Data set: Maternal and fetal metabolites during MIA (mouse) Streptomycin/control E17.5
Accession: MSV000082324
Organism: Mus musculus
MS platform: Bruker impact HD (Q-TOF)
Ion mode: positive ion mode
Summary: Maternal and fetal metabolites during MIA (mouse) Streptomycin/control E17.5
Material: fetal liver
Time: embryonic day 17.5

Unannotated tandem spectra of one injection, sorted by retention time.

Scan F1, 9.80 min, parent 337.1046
peaks <- data.frame(Mz = c(85.1029, 86.0955, 111.1067, 167.0106, 185.0092, 200.9160, 203.0263, 213.0082, 229.1680, 232.1446, 237.1555, 244.1448, 256.1914, 291.2552, 293.1228, 294.1778, 296.3380, 337.1036),
  relInt = c(1758, 769, 1025, 952, 842, 879, 806, 769, 1025, 1099, 989, 1099, 806, 1135, 1062, 769, 879, 9999))

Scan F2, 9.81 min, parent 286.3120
peaks <- data.frame(Mz = c(77.9714, 116.9873, 154.9392, 158.9952, 193.9979, 220.9701, 223.2062, 250.0252, 251.1177, 251.2057, 267.2295, 269.2518, 279.9142, 284.3264, 286.3098),
  relInt = c(1428, 1034, 1034, 788, 1723, 837, 1133, 1527, 1034, 1232, 1478, 1379, 1084, 2118, 9999))

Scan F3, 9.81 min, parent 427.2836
peaks <- data.frame(Mz = c(85.0242, 95.0886, 97.1028, 165.0865, 165.1677, 187.0072, 191.0365, 200.2118, 205.0084, 234.2715, 269.2244, 298.3104, 344.2509, 408.7518, 410.0551, 418.7880, 425.7488, 427.2847),
  relInt = c(529, 752, 651, 488, 569, 589, 467, 712, 488, 549, 467, 508, 589, 467, 671, 508, 874, 9999))

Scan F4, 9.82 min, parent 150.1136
peaks <- data.frame(Mz = c(132.0778, 132.1074, 150.1138),
  relInt = c(561, 989, 9999))

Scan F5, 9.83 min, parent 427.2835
peaks <- data.frame(Mz = c(85.1012, 87.0433, 95.0852, 176.1127, 184.0760, 189.1679, 209.9640, 216.9823, 232.9655, 260.1791, 267.2579, 271.2855, 296.1585, 325.1616, 417.3137, 425.1930, 425.7792, 427.2865),
  relInt = c(836, 1127, 873, 1308, 1782, 873, 1055, 1236, 909, 945, 945, 1236, 1018, 1055, 1273, 1418, 945, 9999))

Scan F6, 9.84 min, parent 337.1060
peaks <- data.frame(Mz = c(89.0578, 97.1023, 125.0204, 131.0001, 162.9999, 167.0158, 197.0109, 202.0644, 233.0171, 253.9668, 313.9207, 317.1732, 320.9807, 331.2235, 337.1064),
  relInt = c(669, 602, 635, 903, 1037, 669, 602, 870, 936, 535, 903, 769, 568, 602, 9999))

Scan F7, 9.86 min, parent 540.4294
peaks <- data.frame(Mz = c(87.0478, 115.0368, 152.0764, 167.1064, 169.0906, 170.0972, 184.0722, 203.1327, 240.9946, 265.0172, 270.2804, 271.2871, 373.7523, 475.3034, 499.8223, 504.0910, 538.3222, 540.4282),
  relInt = c(391, 366, 366, 479, 1727, 693, 353, 467, 416, 441, 4841, 1791, 403, 378, 643, 567, 403, 9999))

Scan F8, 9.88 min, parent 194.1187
peaks <- data.frame(Mz = c(100.9713, 121.0250, 123.1164, 133.9289, 135.0500, 136.0468, 147.0383, 167.1407, 170.9786, 172.9736, 194.1205),
  relInt = c(1184, 1096, 1140, 833, 1448, 1053, 1316, 1009, 1492, 746, 9999))

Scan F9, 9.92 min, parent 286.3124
peaks <- data.frame(Mz = c(85.1012, 119.9722, 135.1154, 145.0467, 149.1324, 168.0845, 175.9846, 192.8494, 212.0144, 228.8926, 230.9596, 239.9700, 244.0686, 263.8912, 266.9766, 286.3084),
  relInt = c(945, 716, 814, 879, 586, 1042, 782, 586, 912, 814, 651, 879, 1009, 554, 1108, 9999))

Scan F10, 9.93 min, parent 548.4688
peaks <- data.frame(Mz = c(120.0938, 184.0751, 203.1478, 205.0434, 206.9762, 219.1768, 220.1783, 237.2330, 270.2805, 271.2849, 288.2322, 288.2861, 337.2007, 369.6733, 424.2933, 474.3860, 546.4535, 548.4697),
  relInt = c(301, 1711, 767, 244, 222, 3696, 1067, 244, 4292, 989, 244, 351, 272, 222, 251, 258, 272, 9999))

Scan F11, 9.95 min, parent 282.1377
peaks <- data.frame(Mz = c(139.0757, 187.0770, 207.0890, 208.0942, 214.1013, 215.1071, 220.0958, 222.1145, 229.1213, 230.1086, 231.1223, 241.1209, 242.1297, 252.0975, 252.1288, 253.1310, 264.1303, 282.1377),
  relInt = c(1289, 1463, 1080, 1045, 2649, 1324, 1289, 4948, 1881, 1080, 2474, 1603, 1150, 1428, 8676, 2160, 2230, 9999))

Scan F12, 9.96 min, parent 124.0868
peaks <- data.frame(Mz = c(84.9548, 124.0866),
  relInt = c(3438, 9999))

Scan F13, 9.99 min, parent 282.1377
peaks <- data.frame(Mz = c(163.1523, 188.0855, 191.1834, 215.1084, 222.1148, 229.1263, 231.1204, 234.1194, 234.9402, 236.1160, 242.1344, 243.0156, 243.1215, 252.1283, 253.1299, 257.0315, 264.1106, 282.1379),
  relInt = c(997, 798, 823, 1272, 4614, 2494, 1645, 723, 798, 748, 1421, 898, 798, 9999, 898, 898, 1022, 5810))

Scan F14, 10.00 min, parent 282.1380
peaks <- data.frame(Mz = c(127.0639, 128.0571, 139.1474, 185.0627, 197.1093, 201.0844, 214.0975, 215.1078, 222.1156, 229.1197, 241.1245, 243.1206, 246.9911, 252.0905, 252.1284, 253.1367, 264.1254, 282.1378),
  relInt = c(1172, 945, 1172, 1140, 1172, 1108, 1889, 1075, 3779, 2768, 1302, 1759, 1108, 1564, 9350, 1238, 3388, 9999))

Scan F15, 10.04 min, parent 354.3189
peaks <- data.frame(Mz = c(75.0257, 99.0617, 133.0997, 165.0912, 174.9912, 184.0719, 256.2649, 264.2729, 310.3153, 311.2877, 331.1777, 331.2624, 331.3009, 332.3054, 338.3419, 343.2852, 352.2314, 354.3201),
  relInt = c(1428, 1380, 1713, 1904, 1666, 6900, 2238, 9999, 1713, 1380, 1475, 1618, 3236, 2951, 1999, 2094, 5380, 5474))

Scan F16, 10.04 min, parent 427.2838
peaks <- data.frame(Mz = c(84.0419, 116.0744, 130.0530, 143.0931, 144.0690, 145.0596, 162.0769, 163.0803, 163.1497, 184.0784, 191.9854, 223.0212, 305.2473, 322.9934, 367.2084, 368.2029, 425.1596, 427.2780),
  relInt = c(1278, 2467, 1322, 1498, 1278, 1278, 2512, 1982, 1322, 1629, 1629, 1189, 1366, 1366, 1278, 1278, 1322, 9999))

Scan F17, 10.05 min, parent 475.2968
peaks <- data.frame(Mz = c(142.0332, 149.0363, 184.9563, 189.0112, 205.1618, 251.0480, 252.0496, 267.8491, 307.1131, 308.1104, 331.2126, 350.2580, 363.1662, 387.2192, 419.2399, 420.2383, 426.8190, 475.2940),
  relInt = c(1393, 1393, 2837, 1244, 1393, 6069, 1393, 1443, 6962, 2438, 2488, 3235, 5971, 1393, 4626, 2685, 1393, 9999))

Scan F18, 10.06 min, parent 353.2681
peaks <- data.frame(Mz = c(89.0455, 114.0895, 117.0694, 147.0852, 184.0747, 197.0141, 264.2700, 313.2798, 330.1759, 331.0435, 331.3055, 343.2832, 343.7948, 351.1614, 351.2333, 353.2661),
  relInt = c(384, 343, 576, 480, 3867, 411, 2839, 562, 796, 357, 1797, 1070, 480, 507, 8241, 9999))

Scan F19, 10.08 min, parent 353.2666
peaks <- data.frame(Mz = c(86.0967, 164.0662, 177.1393, 184.0754, 184.1067, 198.9206, 216.0887, 223.2052, 239.0575, 263.2425, 264.2680, 265.2711, 331.3071, 332.2986, 343.2837, 351.1973, 351.2315, 353.2670),
  relInt = c(460, 432, 488, 2929, 474, 684, 432, 446, 363, 502, 2315, 460, 767, 530, 2203, 934, 5678, 9999))

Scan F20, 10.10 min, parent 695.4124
peaks <- data.frame(Mz = c(139.0423, 219.1768, 259.1833, 267.1210, 342.1559, 367.1948, 399.8199, 558.8928, 597.2849, 613.3359, 614.3336, 641.3306, 642.3335, 648.5081, 691.4716, 692.4631, 693.4036, 695.4164),
  relInt = c(107, 145, 117, 114, 148, 612, 117, 107, 107, 221, 110, 237, 243, 117, 174, 227, 170, 9999))

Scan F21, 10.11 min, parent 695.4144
peaks <- data.frame(Mz = c(193.0403, 264.2678, 315.9512, 323.1811, 367.1911, 390.2036, 444.7647, 446.8979, 478.3412, 529.4005, 542.9434, 612.3171, 639.3106, 641.3323, 688.3828, 692.4620, 693.3935, 695.4158),
  relInt = c(230, 280, 230, 255, 378, 255, 312, 271, 304, 255, 230, 592, 238, 518, 247, 937, 485, 9999))

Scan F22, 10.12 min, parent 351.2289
peaks <- data.frame(Mz = c(184.0727, 185.0737, 213.0347, 239.2299, 256.2691, 264.2700, 265.2736, 266.2731, 307.1529, 311.1368, 315.2516, 317.2051, 329.1761, 331.2959, 343.2859, 343.7889, 344.3039, 351.2292),
  relInt = c(9999, 3288, 1200, 1155, 1600, 6708, 2622, 1422, 1866, 1155, 1200, 1644, 1733, 2578, 4267, 2800, 1600, 5156))

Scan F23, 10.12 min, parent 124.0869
peaks <- data.frame(Mz = c(116.9755, 124.0872),
  relInt = c(1333, 9999))

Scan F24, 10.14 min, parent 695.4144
peaks <- data.frame(Mz = c(111.0023, 184.0770, 337.1071, 339.2077, 367.2078, 368.1917, 371.2605, 380.7779, 395.0295, 417.2293, 518.7820, 573.3265, 573.3610, 574.3403, 597.3124, 605.8615, 692.4651, 695.4108),
  relInt = c(498, 1800, 498, 659, 771, 482, 514, 563, 482, 530, 707, 788, 771, 691, 530, 482, 1206, 9999))

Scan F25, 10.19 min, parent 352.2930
peaks <- data.frame(Mz = c(85.1005, 86.0989, 95.0862, 125.0027, 135.0738, 184.0750, 185.0826, 256.2644, 264.2702, 265.2710, 266.2756, 331.3076, 343.2408, 343.2928, 343.7948, 344.2852),
  relInt = c(583, 410, 503, 1099, 424, 9999, 662, 609, 5815, 1365, 556, 1788, 569, 1920, 662, 437))

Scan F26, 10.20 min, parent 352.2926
peaks <- data.frame(Mz = c(98.9875, 99.1147, 123.1199, 125.0007, 145.1041, 148.1246, 184.0748, 185.0741, 239.1541, 247.2366, 264.2692, 265.2701, 266.2786, 279.9299, 331.2947, 334.3056, 343.2873, 343.7979),
  relInt = c(461, 461, 417, 1562, 446, 595, 9999, 699, 491, 446, 6533, 908, 744, 550, 893, 461, 2084, 669))

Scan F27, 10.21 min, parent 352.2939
peaks <- data.frame(Mz = c(75.0275, 86.0955, 96.0807, 113.0790, 116.0687, 123.0242, 130.1545, 184.0458, 184.0741, 185.0766, 186.0773, 240.2445, 263.7962, 264.2687, 313.2943, 331.3073, 343.2870, 343.7909),
  relInt = c(713, 1407, 582, 619, 525, 638, 807, 938, 9999, 1914, 563, 544, 544, 6811, 994, 1257, 4201, 994))

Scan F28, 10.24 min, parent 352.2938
peaks <- data.frame(Mz = c(85.0987, 95.0851, 117.0669, 118.8570, 127.1413, 180.9935, 184.0724, 195.0697, 257.2594, 264.2713, 265.2727, 285.2618, 311.0406, 313.2904, 331.3105, 335.2885, 343.2863, 343.7896),
  relInt = c(474, 829, 474, 607, 563, 489, 9999, 474, 533, 7719, 622, 474, 504, 622, 1230, 459, 2178, 1422))

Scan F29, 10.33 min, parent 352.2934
peaks <- data.frame(Mz = c(83.0787, 86.0968, 97.0989, 124.9983, 167.1248, 184.0735, 185.0795, 264.2707, 265.2666, 299.1609, 331.3008, 343.2902),
  relInt = c(539, 1066, 647, 671, 443, 9999, 611, 5580, 623, 467, 1174, 2240))

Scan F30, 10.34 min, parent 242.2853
peaks <- data.frame(Mz = c(85.1007, 144.0825, 189.1678, 192.9158, 214.0731, 242.2874),
  relInt = c(1693, 365, 521, 338, 625, 9999))

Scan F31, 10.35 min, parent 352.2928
peaks <- data.frame(Mz = c(121.0987, 123.1161, 125.0009, 147.0835, 163.8485, 184.0744, 185.0754, 224.1810, 256.2630, 264.2690, 265.2796, 331.3042, 343.2925, 343.7932),
  relInt = c(512, 429, 484, 539, 442, 9999, 622, 525, 512, 8393, 982, 1466, 1245, 1341))

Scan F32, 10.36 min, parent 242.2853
peaks <- data.frame(Mz = c(85.1009, 130.9994, 200.1331, 215.1842, 217.9045, 242.2877),
  relInt = c(880, 700, 948, 564, 384, 9999))

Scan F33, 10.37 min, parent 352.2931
peaks <- data.frame(Mz = c(81.0696, 95.0826, 121.0906, 125.0002, 184.0745, 185.0780, 256.2592, 264.2144, 264.2689, 265.2729, 274.0774, 277.2482, 322.2596, 331.2114, 331.3037, 343.2816, 343.7937, 350.1864),
  relInt = c(543, 821, 404, 1560, 9931, 947, 487, 432, 9999, 1072, 557, 418, 418, 474, 1044, 1462, 766, 766))

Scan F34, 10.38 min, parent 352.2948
peaks <- data.frame(Mz = c(77.0082, 83.9043, 95.0848, 184.0734, 239.2351, 264.2700, 265.2642, 308.2408, 312.1064, 331.2975, 333.2614, 343.2881, 343.7847),
  relInt = c(413, 572, 413, 9999, 668, 5961, 922, 540, 429, 1097, 588, 3545, 779))

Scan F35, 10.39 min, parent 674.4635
peaks <- data.frame(Mz = c(163.1114, 184.0743, 219.1746, 267.1249, 323.1872, 324.1877, 379.2465, 415.1749, 433.1844, 471.2383, 489.2434, 490.2550, 527.3020, 545.3151, 546.3153, 601.3739, 602.3633, 674.4570),
  relInt = c(3698, 4399, 2251, 9999, 8241, 1479, 863, 1993, 1788, 2712, 1562, 1265, 2312, 7543, 2097, 2529, 1531, 2374))

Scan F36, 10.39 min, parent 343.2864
peaks <- data.frame(Mz = c(86.0974, 121.0324, 143.0557, 163.0715, 182.0600, 184.0733, 185.0818, 195.0336, 239.2408, 255.8484, 256.2686, 257.1220, 264.2697, 265.2769, 305.1905, 341.2304, 341.2989, 343.2867),
  relInt = c(726, 678, 605, 605, 629, 9999, 557, 508, 436, 678, 484, 799, 5834, 1816, 412, 581, 412, 2348))

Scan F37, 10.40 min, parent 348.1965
peaks <- data.frame(Mz = c(81.0685, 119.0818, 124.9961, 127.0064, 151.1054, 184.0778, 187.1075, 203.1409, 219.1738, 236.1332, 264.2644, 293.0984, 309.1705, 317.1417, 331.2147, 335.1530, 336.1615, 348.1948),
  relInt = c(773, 721, 748, 670, 748, 1005, 773, 2087, 9999, 619, 980, 619, 644, 696, 670, 6752, 696, 7963))

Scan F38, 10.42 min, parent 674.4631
peaks <- data.frame(Mz = c(163.1113, 184.0741, 219.1748, 221.1192, 267.1230, 268.1264, 323.1842, 324.1899, 415.1833, 433.1922, 527.3060, 545.3121, 546.3149, 601.3745, 602.3656, 671.4233, 672.4125, 674.4697),
  relInt = c(6674, 5502, 7406, 1465, 7070, 2178, 9999, 1763, 1821, 1346, 3188, 5346, 3881, 3049, 1921, 3308, 3149, 3266))

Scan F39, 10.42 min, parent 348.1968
peaks <- data.frame(Mz = c(95.0876, 133.0974, 136.0591, 145.0205, 166.0376, 175.0231, 184.0730, 219.1211, 219.1746, 220.1801, 227.1112, 236.1069, 264.2659, 305.1105, 317.1411, 319.1211, 335.1487, 348.1957),
  relInt = c(926, 1120, 850, 1120, 772, 1004, 1390, 1892, 9999, 1621, 1158, 1312, 4170, 850, 810, 1081, 3088, 9843))

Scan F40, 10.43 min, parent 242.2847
peaks <- data.frame(Mz = c(85.1026, 143.9705, 188.8842, 189.0558, 211.0778, 242.2864),
  relInt = c(504, 771, 534, 712, 1127, 9999))

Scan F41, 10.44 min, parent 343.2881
peaks <- data.frame(Mz = c(82.0648, 120.0896, 139.1476, 167.1468, 184.0744, 185.0852, 205.1945, 264.2698, 267.2778, 276.1353, 283.2508, 289.2257, 295.2075, 312.0497, 341.2388, 341.2653, 341.3026, 343.2882),
  relInt = c(782, 714, 612, 714, 9999, 952, 850, 4353, 1258, 476, 782, 578, 1327, 578, 1394, 1428, 1462, 680))

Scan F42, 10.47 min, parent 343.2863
peaks <- data.frame(Mz = c(107.0898, 125.0010, 140.0764, 157.8660, 184.0743, 185.0793, 203.0661, 221.2267, 256.2686, 257.2632, 264.2696, 265.2538, 265.2711, 266.9370, 290.0377, 323.2394, 341.1403, 341.2258),
  relInt = c(776, 2387, 1254, 746, 9999, 1254, 776, 746, 1433, 687, 4775, 657, 835, 537, 567, 567, 716, 955))

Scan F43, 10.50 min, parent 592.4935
peaks <- data.frame(Mz = c(87.1051, 128.0429, 175.1086, 175.1268, 204.1530, 235.0928, 265.1389, 298.3109, 299.3107, 309.3358, 316.3172, 321.2047, 322.2071, 364.2493, 454.0186, 520.4243, 536.2570, 592.4940),
  relInt = c(181, 328, 257, 304, 322, 234, 485, 3359, 562, 199, 357, 772, 211, 199, 222, 187, 211, 9999))

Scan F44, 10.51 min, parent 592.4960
peaks <- data.frame(Mz = c(117.0936, 127.0412, 175.1118, 175.1364, 184.0710, 204.1567, 234.1864, 298.3102, 299.3174, 310.9446, 321.2047, 422.8177, 425.7650, 446.2596, 574.4838, 589.4704, 589.5604, 592.4952),
  relInt = c(394, 193, 174, 379, 166, 189, 162, 2102, 456, 147, 533, 151, 189, 151, 274, 158, 425, 9999))

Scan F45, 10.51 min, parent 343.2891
peaks <- data.frame(Mz = c(86.0940, 104.1096, 115.0359, 134.0458, 140.0686, 163.0784, 173.0729, 184.0740, 185.0780, 188.0211, 189.0040, 208.2094, 223.9159, 262.9451, 264.2702, 265.2701, 341.2544, 343.2851),
  relInt = c(940, 836, 1115, 1185, 767, 906, 836, 9999, 767, 1185, 940, 1011, 1011, 906, 5053, 1533, 1742, 767))

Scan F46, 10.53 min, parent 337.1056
peaks <- data.frame(Mz = c(83.0879, 191.0606, 221.0795, 221.1914, 254.8318, 297.1889, 317.8596, 335.2188, 335.3366, 337.1074),
  relInt = c(1510, 571, 980, 776, 898, 735, 1224, 694, 816, 9999))

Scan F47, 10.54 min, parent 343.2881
peaks <- data.frame(Mz = c(82.0667, 83.0842, 86.0931, 125.0012, 149.0092, 184.0741, 185.0750, 219.8969, 220.8700, 224.1740, 256.2402, 256.2646, 264.2361, 264.2674, 283.2689, 295.2009, 341.2444, 341.2886),
  relInt = c(1972, 1157, 1666, 1972, 850, 8232, 1462, 1020, 986, 1088, 952, 850, 476, 9999, 646, 646, 748, 1020))

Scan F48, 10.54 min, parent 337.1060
peaks <- data.frame(Mz = c(111.8754, 138.1380, 147.0773, 156.8944, 244.8955, 298.0014, 300.8117, 308.8981, 319.2888, 320.2928, 333.0713, 335.2171, 335.2628, 337.1068),
  relInt = c(1532, 968, 968, 605, 1089, 1129, 484, 846, 927, 968, 846, 484, 565, 9999))

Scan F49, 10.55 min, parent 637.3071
peaks <- data.frame(Mz = c(147.1161, 169.0841, 175.0214, 184.0729, 185.0052, 239.0479, 258.0326, 337.0248, 393.0889, 394.0860, 525.1260, 525.1815, 526.1915, 581.2423, 582.2407, 583.2526, 635.3987, 637.3051),
  relInt = c(766, 204, 252, 248, 151, 173, 173, 793, 536, 235, 159, 1271, 261, 3574, 549, 182, 159, 9999))

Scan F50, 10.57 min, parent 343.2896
peaks <- data.frame(Mz = c(85.0993, 86.0961, 104.0698, 124.9997, 170.1010, 184.0732, 184.8896, 185.0782, 239.2329, 254.2846, 264.2677, 265.2655, 298.9102, 322.0177, 329.2717, 341.0418, 341.2644, 343.2874),
  relInt = c(752, 672, 1612, 645, 645, 9999, 914, 1236, 699, 806, 4892, 1290, 618, 591, 941, 645, 1317, 4140))

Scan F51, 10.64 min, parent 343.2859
peaks <- data.frame(Mz = c(86.0955, 163.0742, 184.0701, 185.0525, 185.0834, 196.1417, 218.9257, 260.1303, 264.2358, 264.2729, 265.2737, 292.9293, 299.2559, 319.9441, 325.3168, 341.2396, 341.2720, 343.2874),
  relInt = c(1087, 1273, 9999, 745, 714, 1149, 683, 1180, 870, 3571, 1087, 683, 652, 621, 652, 1398, 1677, 2142))

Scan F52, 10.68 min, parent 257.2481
peaks <- data.frame(Mz = c(87.0314, 89.0600, 95.0882, 97.0653, 103.0757, 104.0798, 117.0872, 125.1015, 125.1323, 133.1068, 141.0689, 145.1290, 163.1481, 191.1681, 203.1954, 234.8925, 251.9165, 257.2497),
  relInt = c(301, 626, 348, 359, 498, 336, 324, 313, 336, 429, 359, 348, 313, 324, 406, 324, 313, 9999))

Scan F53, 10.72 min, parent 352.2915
peaks <- data.frame(Mz = c(85.1007, 95.0869, 98.1023, 124.9996, 184.0742, 191.1798, 243.8055, 251.2776, 264.2703, 265.2747, 331.2587, 331.2968, 332.3127, 342.7790, 343.2863, 343.8000, 344.2919, 349.3356),
  relInt = c(651, 478, 405, 868, 9999, 449, 521, 420, 8105, 1302, 420, 1866, 882, 463, 1374, 478, 478, 709))

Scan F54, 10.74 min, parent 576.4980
peaks <- data.frame(Mz = c(127.0362, 184.0709, 203.1445, 219.1749, 220.1757, 234.0968, 298.2570, 298.3091, 299.3120, 301.0784, 313.2126, 316.3182, 353.8658, 366.2722, 454.8291, 520.4300, 574.4978, 576.5018),
  relInt = c(244, 413, 809, 1710, 388, 236, 371, 3361, 767, 303, 261, 286, 295, 244, 253, 329, 278, 9999))

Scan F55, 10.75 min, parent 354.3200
peaks <- data.frame(Mz = c(81.0659, 86.0937, 124.9994, 163.1193, 177.1657, 184.0749, 203.1331, 224.1580, 239.2422, 256.2672, 264.2672, 265.2737, 331.3033, 332.3078, 343.2892, 343.7868, 352.3105, 354.3186),
  relInt = c(683, 525, 876, 543, 771, 9999, 525, 613, 893, 595, 9472, 1821, 3205, 1576, 1454, 1418, 648, 2136))

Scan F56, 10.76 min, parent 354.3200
peaks <- data.frame(Mz = c(95.0340, 121.0698, 139.0959, 175.1469, 184.0740, 185.0776, 193.1994, 234.1803, 256.2597, 264.2700, 265.2748, 313.2969, 322.2577, 331.3052, 335.3035, 343.2872, 343.3416, 343.7848),
  relInt = c(516, 516, 551, 585, 9999, 1067, 602, 516, 671, 5781, 533, 1222, 688, 1825, 551, 4165, 740, 1394))

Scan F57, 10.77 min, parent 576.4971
peaks <- data.frame(Mz = c(89.0584, 152.0669, 169.0151, 219.1750, 220.1796, 240.1323, 250.1784, 274.0932, 298.2291, 298.3117, 299.3179, 316.3206, 344.1912, 444.7841, 527.3037, 574.3623, 574.4611, 576.4995),
  relInt = c(275, 237, 284, 2739, 796, 275, 313, 464, 332, 5639, 626, 550, 322, 265, 275, 294, 408, 9999))

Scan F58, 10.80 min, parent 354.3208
peaks <- data.frame(Mz = c(86.0967, 117.0713, 125.0010, 149.0938, 162.9923, 184.0451, 184.0743, 256.2661, 264.2700, 265.2715, 302.7602, 313.2942, 331.2614, 331.3050, 332.3131, 343.2837, 343.7850, 354.3164),
  relInt = c(880, 485, 1108, 485, 622, 531, 9999, 531, 5493, 1244, 774, 652, 501, 1260, 1168, 1533, 668, 1609))

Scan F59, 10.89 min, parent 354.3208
peaks <- data.frame(Mz = c(89.0439, 96.0194, 101.0468, 113.0623, 117.0686, 121.0640, 125.0004, 147.0797, 184.0747, 185.0777, 257.9042, 264.2678, 301.2506, 329.2823, 331.3040, 332.3007, 343.2926, 354.3166),
  relInt = c(810, 684, 962, 658, 810, 1012, 1924, 1063, 9999, 1874, 709, 9086, 684, 759, 5087, 1266, 911, 7162))

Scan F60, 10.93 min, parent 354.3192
peaks <- data.frame(Mz = c(77.0053, 83.0838, 98.1063, 118.0747, 131.0892, 184.0735, 185.0748, 203.0802, 226.2191, 264.2712, 265.2703, 314.2916, 331.3030, 332.3037, 333.3037, 343.2876, 352.3311, 354.3191),
  relInt = c(1526, 1915, 1786, 942, 844, 9999, 1623, 1590, 1006, 2208, 2208, 942, 7465, 1039, 974, 4448, 909, 5229))

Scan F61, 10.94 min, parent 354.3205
peaks <- data.frame(Mz = c(83.0832, 85.1033, 95.0156, 99.0643, 113.0313, 117.0734, 131.0879, 147.0822, 184.0743, 185.0720, 264.2714, 265.2760, 295.2778, 331.3006, 332.3018, 343.2884, 349.3188, 354.3178),
  relInt = c(861, 972, 1333, 972, 1000, 1666, 2250, 1333, 9999, 833, 7582, 2361, 1306, 3972, 1083, 3527, 917, 1555))

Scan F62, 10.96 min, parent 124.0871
peaks <- data.frame(Mz = c(115.9674, 124.0857),
  relInt = c(763, 9999))

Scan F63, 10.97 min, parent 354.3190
peaks <- data.frame(Mz = c(77.0030, 85.1029, 95.0835, 117.0712, 184.0738, 264.2698, 265.1347, 308.2488, 310.3193, 313.2913, 315.2551, 315.7622, 331.3079, 332.3170, 337.3948, 343.2872, 343.7839, 354.3200),
  relInt = c(1271, 942, 1394, 3564, 9999, 6269, 942, 1352, 1352, 1557, 1557, 1352, 5776, 2049, 1516, 2049, 2131, 6025))

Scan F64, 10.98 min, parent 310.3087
peaks <- data.frame(Mz = c(83.0782, 100.0781, 115.0581, 123.0551, 175.0442, 175.1275, 225.1678, 236.9331, 264.1455, 270.2711, 292.3079, 293.2842, 310.3102),
  relInt = c(894, 1301, 1138, 854, 691, 813, 854, 651, 1260, 529, 772, 1504, 9999))

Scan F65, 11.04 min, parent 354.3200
peaks <- data.frame(Mz = c(77.0046, 97.1042, 109.1000, 127.0967, 131.0871, 147.0852, 184.0746, 185.0736, 189.1683, 224.1713, 244.8815, 256.2673, 264.2684, 331.2505, 331.2951, 332.3048, 343.2923, 343.7882),
  relInt = c(1023, 1089, 957, 792, 2839, 1387, 9999, 1584, 792, 825, 693, 957, 7787, 1914, 3828, 1122, 2475, 1683))

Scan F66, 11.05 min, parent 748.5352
peaks <- data.frame(Mz = c(93.0678, 119.0853, 145.1049, 184.0731, 185.0780, 186.0762, 312.9946, 349.2789, 364.2668, 385.2709, 386.2740, 577.5206, 578.5215, 579.5465, 607.4966, 607.5241, 746.6034, 748.5319),
  relInt = c(550, 572, 482, 9999, 718, 505, 528, 617, 1077, 2861, 987, 2346, 774, 729, 606, 741, 2749, 3479))

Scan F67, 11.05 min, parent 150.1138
peaks <- data.frame(Mz = c(91.0433, 105.0348, 114.0690, 114.0889, 132.1016, 134.1114, 140.9509, 150.1133),
  relInt = c(531, 467, 467, 382, 2102, 488, 382, 9999))

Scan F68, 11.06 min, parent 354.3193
peaks <- data.frame(Mz = c(85.1005, 86.0949, 87.0172, 117.0736, 125.0046, 132.0943, 139.0756, 184.0736, 224.1545, 256.2629, 264.2682, 265.2733, 295.2881, 331.3049, 332.3022, 334.8941, 343.2905, 354.3207),
  relInt = c(1102, 847, 1384, 1723, 1074, 932, 876, 9999, 1045, 1496, 4350, 2287, 904, 5649, 1836, 1045, 1045, 5590))

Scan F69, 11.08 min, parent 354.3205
peaks <- data.frame(Mz = c(85.0444, 85.1034, 99.0619, 117.0727, 131.0928, 184.0771, 185.0796, 190.1404, 239.2351, 264.2689, 313.3002, 331.2020, 331.3018, 332.3095, 343.2844, 349.3110, 352.3267, 354.3152),
  relInt = c(1039, 1075, 1577, 1362, 1362, 9711, 1864, 1039, 1612, 9999, 2651, 1362, 6342, 1971, 1470, 1505, 1219, 8027))

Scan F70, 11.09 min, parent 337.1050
peaks <- data.frame(Mz = c(82.9417, 115.9493, 184.0739, 219.9014, 231.9471, 240.8646, 291.2046, 312.8632, 334.8418, 335.1172, 337.1070),
  relInt = c(477, 499, 347, 390, 499, 304, 759, 434, 390, 282, 9999))

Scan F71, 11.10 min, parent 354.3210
peaks <- data.frame(Mz = c(76.0263, 83.0833, 86.1007, 95.0456, 109.1018, 111.1186, 117.0730, 184.0750, 264.2712, 284.0511, 293.2365, 313.2901, 328.9969, 331.3058, 343.2909, 343.7366, 349.3033, 354.3214),
  relInt = c(1158, 1193, 1017, 1438, 1544, 1088, 1053, 9999, 4069, 1053, 1017, 1263, 1123, 3156, 1473, 1228, 1017, 6210))

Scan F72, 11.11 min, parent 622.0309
peaks <- data.frame(Mz = c(97.0648, 184.0699, 204.0847, 227.9276, 264.9267, 272.9418, 289.9475, 289.9629, 290.9280, 309.9480, 331.9545, 351.9555, 413.9850, 540.0038, 603.4323, 604.5972, 619.3742, 622.0300),
  relInt = c(244, 478, 316, 523, 253, 424, 316, 352, 289, 298, 415, 379, 623, 1481, 560, 307, 487, 9999))

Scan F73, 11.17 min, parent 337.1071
peaks <- data.frame(Mz = c(97.0992, 121.1005, 124.0752, 151.1037, 205.1954, 225.0406, 226.9004, 232.1399, 250.2583, 254.2516, 291.3122, 317.2827, 319.2860, 337.1075),
  relInt = c(1157, 992, 744, 1033, 992, 992, 620, 1280, 1033, 1322, 785, 826, 992, 9999))

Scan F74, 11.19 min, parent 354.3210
peaks <- data.frame(Mz = c(107.0469, 117.0725, 149.0979, 182.0947, 184.0737, 229.2123, 246.2324, 264.2677, 303.2787, 313.2972, 314.2977, 331.3054, 332.3053, 333.3075, 343.2875, 343.7836, 344.2914, 354.3164),
  relInt = c(1174, 2261, 2130, 1044, 8173, 1478, 1087, 5869, 1044, 1999, 1044, 8695, 2522, 1434, 4738, 1348, 1913, 9999))
